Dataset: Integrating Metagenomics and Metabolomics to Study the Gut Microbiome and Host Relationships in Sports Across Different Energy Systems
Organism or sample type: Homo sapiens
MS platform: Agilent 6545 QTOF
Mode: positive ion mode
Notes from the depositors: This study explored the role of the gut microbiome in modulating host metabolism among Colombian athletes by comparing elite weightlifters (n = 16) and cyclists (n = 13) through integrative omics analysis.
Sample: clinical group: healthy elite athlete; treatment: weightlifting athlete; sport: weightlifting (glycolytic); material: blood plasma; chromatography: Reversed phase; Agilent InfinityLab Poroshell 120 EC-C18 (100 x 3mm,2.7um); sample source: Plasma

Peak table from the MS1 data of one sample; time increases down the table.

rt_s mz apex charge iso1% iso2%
956 789.666 4.1e3 - - -
956 823.529 3.8e3 - - -
956 198.186 3.4e3 - - -
956 282.279 3.2e3 - - -
956 128.107 3.2e3 - - -
956 240.233 3.1e3 - - -
956 111.117 2.9e3 - - -
956 268.264 2.8e3 - - -
956 184.169 2.6e3 - - -
956 849.653 2.1e3 - - -
956 777.583 1.6e3 - - -
957 774.633 3.1e3 - - -
957 114.091 3.1e3 - - -
957 403.358 3.0e3 - - -
957 226.217 2.7e3 - - -
957 399.251 2.0e3 - - -
958 774.598 8.6e3 1 43 -
958 821.664 2.3e3 - - -
958 149.132 2.2e3 - - -
958 748.519 2.0e3 - - -
958 802.685 2.0e3 - - -
958 846.636 1.8e3 - - -
958 749.532 1.8e3 - - -
959 253.253 8.6e3 - - -
959 579.404 7.0e3 - - -
959 263.237 6.8e3 - - -
959 189.164 5.9e3 - - -
959 97.101 3.7e3 - - -
959 133.101 3.4e3 - - -
959 147.117 3.1e3 - - -
959 541.448 3.0e3 - - -
959 856.715 2.7e3 - - -
959 69.070 2.5e3 - - -
959 805.605 2.5e3 - - -
959 119.085 2.4e3 - - -
959 549.451 2.4e3 - - -
959 589.446 2.1e3 - - -
959 594.481 1.7e3 - - -
960 821.623 4.5e3 - - -
960 85.101 1.6e3 - - -
961 848.650 2.8e3 - - -
961 800.670 2.7e3 - - -
961 735.605 2.3e3 - - -
961 478.331 2.1e3 - - -
961 863.492 1.7e3 - - -
962 537.414 5.1e3 - - -
962 612.558 5.0e3 - - -
962 746.658 1.9e3 - - -
963 747.607 5.0e3 1 56 -
963 700.523 3.9e3 - - -
963 686.544 3.7e3 - - -
963 773.645 3.3e3 - - -
963 391.343 2.7e3 - - -
963 184.111 1.8e3 - - -
963 117.091 1.7e3 - - -
964 284.295 6.5e3 - - -
964 451.378 3.1e3 - - -
964 62.929 2.2e3 - - -
964 597.509 2.1e3 - - -
964 722.557 1.4e3 - - -
965 433.369 8.0e3 - - -
965 415.358 4.6e3 - - -
965 614.600 4.5e3 - - -
965 716.559 3.0e3 - - -
965 719.537 2.3e3 - - -
965 876.685 1.8e3 - - -
965 830.692 1.7e3 - - -
965 838.503 1.6e3 - - -
966 339.183 7.2e3 - - -
966 858.599 4.8e3 1 52 -
966 656.495 3.7e3 - - -
966 740.557 3.6e3 - - -
966 821.589 3.6e3 - - -
966 493.389 2.7e3 - - -
966 765.568 2.7e3 - - -
966 844.621 2.7e3 - - -
966 121.029 2.4e3 - - -
966 831.630 2.3e3 - - -
966 85.941 2.3e3 - - -
966 840.640 2.2e3 - - -
966 573.450 2.1e3 - - -
966 850.613 1.8e3 - - -
966 840.587 1.8e3 - - -
966 793.672 1.7e3 - - -
966 617.475 1.7e3 - - -
966 756.659 1.6e3 - - -
966 865.523 1.6e3 - - -
967 727.574 8.0e3 - - -
967 752.521 7.3e3 1 46 -
967 575.469 5.9e3 - - -
967 814.572 5.7e3 1 56 -
967 833.646 4.9e3 - - -
967 822.599 4.8e3 - - -
967 467.375 4.5e3 - - -
967 740.523 4.4e3 - - -
967 753.586 4.3e3 - - -
967 816.627 3.9e3 - - -
967 802.542 3.7e3 - - -
967 642.517 3.6e3 - - -
967 850.563 3.3e3 1 58 -
967 860.615 2.7e3 1 71 -
967 533.458 2.6e3 - - -
967 149.036 2.5e3 - - -
967 298.380 1.9e3 - - -
967 813.549 1.9e3 - - -
967 561.413 1.8e3 - - -
967 791.630 1.8e3 - - -
967 825.654 1.7e3 - - -
968 520.409 2.4e3 - - -
968 449.362 2.2e3 - - -
968 828.685 2.2e3 - - -
968 857.718 2.1e3 - - -
968 127.148 2.0e3 - - -
968 265.253 1.9e3 - - -
968 856.626 1.9e3 - - -
968 776.606 1.8e3 - - -
968 842.603 1.8e3 - - -
968 755.583 1.6e3 - - -
968 849.640 1.6e3 - - -
969 814.687 7.1e3 - - -
969 598.490 3.4e3 - - -
969 496.413 2.4e3 - - -
969 116.972 2.0e3 - - -
969 825.615 1.9e3 - - -
969 779.574 1.9e3 - - -
970 405.373 6.8e3 - - -
970 612.469 5.4e3 - - -
970 717.557 2.5e3 - - -
970 848.596 1.9e3 - - -
970 680.482 1.6e3 - - -
971 798.630 5.2e3 - - -
971 799.667 3.9e3 - - -
971 800.614 3.4e3 - - -
971 774.657 2.3e3 - - -
971 283.264 2.1e3 - - -
971 773.529 1.8e3 - - -
971 256.301 1.5e3 - - -
972 535.399 7.4e3 - - -
972 677.559 3.4e3 1 44 -
972 748.530 3.4e3 - - -
972 554.463 2.9e3 - - -
972 748.578 2.7e3 - - -
972 696.699 1.8e3 - - -
973 724.529 3.7e3 - - -
973 645.464 2.4e3 - - -
973 137.133 2.0e3 - - -
973 826.599 1.9e3 - - -
973 837.679 1.8e3 - - -
973 1054.296 1.3e3 - - -
974 299.259 8.7e3 - - -
974 253.253 8.4e3 - - -
974 263.237 6.5e3 - - -
974 568.444 6.2e3 1 45 -
974 579.403 4.9e3 - - -
974 80.940 1.9e3 - - -
974 587.457 1.6e3 - - -
974 542.450 1.6e3 - - -
974 556.443 1.3e3 - - -
975 623.453 5.6e3 2 62 -
975 824.650 3.3e3 - - -
975 850.668 3.0e3 - - -
975 754.573 2.6e3 - - -
975 497.385 1.9e3 - - -
975 69.070 1.9e3 - - -
975 83.086 1.7e3 - - -
975 749.527 1.7e3 - - -
975 543.430 1.7e3 - - -
975 149.058 1.3e3 - - -
976 159.066 7.5e3 - - -
976 773.623 5.5e3 - - -
976 658.526 3.4e3 - - -
976 590.453 3.3e3 - - -
976 441.320 3.1e3 - - -
976 541.448 2.5e3 - - -
976 768.493 2.2e3 - - -
976 149.037 2.1e3 - - -
976 626.573 1.9e3 - - -
976 726.620 1.7e3 - - -
976 933.514 1.5e3 - - -
977 477.396 7.0e3 - - -
977 750.544 5.5e3 - - -
977 517.388 4.1e3 - - -
977 71.086 4.0e3 - - -
977 835.661 3.7e3 - - -
977 753.561 2.8e3 - - -
977 520.419 2.4e3 - - -
977 771.642 2.3e3 - - -
977 119.086 1.8e3 - - -
977 77.941 1.8e3 - - -
977 716.518 1.8e3 - - -
977 540.447 1.6e3 - - -
977 419.353 1.6e3 - - -
977 816.681 1.5e3 - - -
978 524.417 6.3e3 - - -
978 822.633 6.2e3 - - -
978 309.280 3.8e3 - - -
978 734.618 2.9e3 - - -
978 706.538 2.3e3 - - -
978 765.566 2.1e3 - - -
978 840.583 1.5e3 - - -
978 880.582 1.3e3 - - -
979 567.463 1.5e3 - - -
980 284.296 6.4e3 - - -
980 57.935 2.6e3 - - -
980 631.484 1.9e3 - - -
980 848.614 1.6e3 - - -
980 277.217 1.6e3 - - -
980 1036.782 1.5e3 - - -
980 721.595 1.3e3 - - -
981 197.191 4.5e3 - - -
981 642.631 4.4e3 - - -
981 666.641 3.9e3 - - -
981 826.571 1.9e3 - - -
981 832.727 1.5e3 - - -
981 866.499 1.4e3 - - -
982 480.390 6.4e3 - - -
982 751.548 3.2e3 - - -
982 628.512 2.1e3 - - -
982 304.333 1.7e3 - - -
982 817.625 1.6e3 - - -
982 875.651 1.6e3 - - -
983 1096.794 3.0e3 - - -
983 548.902 2.1e3 - - -
983 504.415 1.5e3 - - -
984 495.406 7.9e3 - - -
984 720.554 2.8e3 - - -
984 742.625 2.7e3 - - -
984 690.561 2.2e3 - - -
984 756.637 2.2e3 - - -
984 435.370 1.9e3 - - -
984 848.591 1.7e3 - - -
984 372.103 1.3e3 - - -
985 281.248 7.3e3 - - -
985 728.578 3.6e3 - - -
985 452.395 2.8e3 - - -
985 920.469 2.4e3 - - -
985 372.294 2.2e3 - - -
985 950.477 1.7e3 - - -
985 922.473 1.6e3 - - -
985 914.679 1.4e3 - - -
986 747.608 5.7e3 - - -
986 526.887 3.8e3 - - -
986 1052.770 3.1e3 - - -
986 815.692 2.8e3 - - -
986 628.376 2.2e3 - - -
986 776.614 2.2e3 - - -
986 457.350 1.9e3 - - -
986 775.640 1.8e3 - - -
986 285.335 1.8e3 - - -
986 1055.298 1.8e3 - - -
987 436.365 6.7e3 - - -
987 850.252 4.5e3 1 74 63
987 835.661 3.2e3 - - -
988 930.487 1.8e3 - - -
988 790.689 1.7e3 - - -
988 750.609 1.3e3 - - -
989 1008.743 3.5e3 - - -
989 504.875 2.9e3 - - -
989 304.319 2.5e3 - - -
989 777.585 2.2e3 - - -
990 319.300 4.4e3 - - -
990 800.584 3.0e3 - - -
990 549.452 2.4e3 - - -
990 805.617 2.1e3 - - -
990 740.557 1.9e3 - - -
990 741.558 1.6e3 - - -
991 267.269 5.9e3 - - -
991 95.086 4.5e3 - - -
991 482.862 3.3e3 - - -
991 610.505 2.5e3 - - -
991 297.243 2.4e3 - - -
991 561.413 2.4e3 - - -
991 184.111 1.9e3 - - -
991 832.699 1.7e3 - - -
992 617.476 7.1e3 - - -
992 964.717 4.3e3 - - -
992 441.299 4.3e3 - - -
992 491.374 4.0e3 2 67 -
992 520.410 3.2e3 - - -
992 753.577 3.2e3 - - -
992 123.117 3.1e3 - - -
992 589.445 3.0e3 - - -
992 829.608 2.6e3 - - -
992 992.741 2.3e3 - - -
992 384.346 1.5e3 - - -
992 503.378 1.3e3 - - -
993 522.425 3.4e3 - - -
993 587.512 2.7e3 - - -
993 277.217 2.4e3 - - -
993 823.604 2.3e3 - - -
993 687.202 2.3e3 - - -
993 537.415 2.3e3 - - -
993 298.381 2.2e3 - - -
993 533.457 2.2e3 - - -
993 870.653 2.1e3 1 63 -
993 682.510 1.8e3 - - -
994 547.520 4.9e3 1 41 -
994 498.401 3.7e3 - - -
994 256.264 3.1e3 - - -
994 667.643 2.1e3 - - -
994 854.624 1.5e3 - - -
995 920.688 4.6e3 1 57 -
995 752.561 4.4e3 - - -
995 579.403 3.8e3 - - -
995 295.227 2.3e3 - - -
996 820.616 8.1e3 - - -
996 496.420 5.3e3 - - -
996 391.357 4.0e3 - - -
996 263.237 3.7e3 - - -
996 826.624 3.4e3 - - -
996 69.070 2.1e3 - - -
996 727.621 1.6e3 - - -
996 898.610 1.5e3 - - -
997 751.570 6.4e3 - - -
997 304.228 6.3e3 - - -
997 223.064 5.3e3 - - -
997 210.186 4.9e3 - - -
997 445.120 4.8e3 - - -
997 553.391 4.8e3 1 39 -
997 686.202 4.3e3 - - -
997 405.373 2.7e3 - - -
997 429.089 2.0e3 - - -
997 826.567 1.9e3 - - -
997 750.602 1.6e3 - - -
998 876.665 6.9e3 1 51 -
998 685.204 5.4e3 - - -
998 281.051 3.4e3 - - -
998 565.568 2.9e3 - - -
998 830.614 2.1e3 - - -
998 1036.777 1.9e3 - - -
998 280.235 1.9e3 - - -
999 425.305 7.9e3 - - -
999 636.593 5.0e3 - - -
999 127.076 2.3e3 - - -
999 628.512 1.9e3 - - -
999 1057.294 1.5e3 - - -
999 828.648 1.4e3 - - -
999 520.409 1.4e3 - - -
999 105.070 1.4e3 - - -
1000 517.388 5.8e3 - - -
1000 692.620 3.2e3 1 56 -
1000 752.613 1.6e3 - - -
1000 865.526 1.6e3 - - -
1001 338.377 5.1e3 - - -
1001 150.027 3.1e3 - - -
1001 121.028 2.9e3 - - -
1001 119.086 2.3e3 - - -
1001 749.536 2.2e3 - - -
1001 886.522 1.7e3 - - -
1002 747.574 5.6e3 - - -
1002 659.465 2.6e3 - - -
1002 866.501 1.6e3 - - -
1003 425.363 5.1e3 1 35 -
1003 723.510 3.8e3 - - -
1003 149.036 2.8e3 - - -
1003 716.559 2.6e3 - - -
1003 766.688 2.5e3 - - -
1003 85.101 2.5e3 - - -
1003 447.346 2.3e3 - - -
1003 876.676 2.1e3 - - -
1003 855.704 2.1e3 - - -
1003 543.429 2.0e3 - - -
1003 816.648 1.7e3 - - -
1003 551.468 1.4e3 - - -
1004 924.270 3.4e3 1 74 67
1004 506.431 3.1e3 - - -
1004 777.582 3.1e3 - - -
1004 564.434 2.4e3 - - -
1004 212.238 2.0e3 - - -
1004 504.414 2.0e3 - - -
1004 796.736 1.9e3 - - -
1005 684.204 8.1e3 - - -
1005 502.375 3.9e3 - - -
1005 778.563 2.2e3 - - -
1005 930.490 1.8e3 - - -
1005 826.664 1.6e3 - - -
1005 802.570 1.4e3 - - -
1006 798.631 4.8e3 - - -
1006 435.348 3.9e3 - - -
1006 949.470 2.9e3 - - -
1006 631.482 2.6e3 - - -
1006 458.349 2.4e3 - - -
1006 545.410 2.0e3 - - -
1006 998.290 2.0e3 - - -
1006 549.452 2.0e3 - - -
1006 876.801 1.8e3 - - -
1007 540.448 5.2e3 - - -
1007 778.585 2.6e3 - - -
1007 815.687 2.4e3 - - -
1007 828.690 1.6e3 - - -
1007 898.610 1.5e3 - - -
1008 251.201 6.1e3 - - -
1008 547.404 3.7e3 - - -
1008 393.321 2.0e3 - - -
1008 809.711 1.9e3 - - -
1008 742.636 1.9e3 - - -
1008 736.576 1.8e3 - - -
1009 497.422 6.1e3 1 46 -
1009 822.633 6.0e3 - - -
1009 654.604 5.5e3 1 56 -
